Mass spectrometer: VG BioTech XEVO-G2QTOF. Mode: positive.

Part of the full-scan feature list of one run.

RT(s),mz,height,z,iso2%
451,675.387,1.4e2,-,-
452,405.281,2.7e2,-,-
452,317.285,5.0e2,-,-
452,186.955,2.3e2,-,-
452,608.290,1.6e2,-,-
453,423.298,2.6e2,-,-
453,674.388,2.0e2,-,-
453,580.321,1.6e2,-,-
453,317.279,2.0e2,-,-
453,94.044,1.5e2,-,-
453,149.131,1.3e2,-,-
454,496.276,5.9e2,-,-
454,327.128,2.6e2,-,-
454,158.006,2.5e2,-,-
454,223.988,1.6e2,-,-
454,130.000,1.4e2,-,-
454,480.254,1.4e2,-,-
454,190.956,1.4e2,-,-
454,130.968,1.3e2,-,-
455,102.034,1.3e2,-,-
455,486.281,1.4e2,-,-
455,479.260,4.2e2,-,-
455,553.241,3.8e2,-,-
455,111.520,2.7e2,-,-
455,186.982,1.6e2,-,-
455,147.928,1.4e2,-,-
456,717.392,2.2e2,-,-
456,153.125,2.0e2,-,-
456,504.298,1.3e2,-,-
456,295.230,2.3e2,-,-
456,560.335,1.4e2,-,-
456,158.959,4.6e2,-,-
456,224.167,2.8e2,-,-
456,674.384,2.2e2,-,-
456,469.251,2.0e2,-,-
456,265.158,1.8e2,-,-
456,560.341,1.5e2,-,-
457,532.316,5.3e2,-,-
457,267.182,2.8e2,-,-
457,171.141,2.1e2,-,-
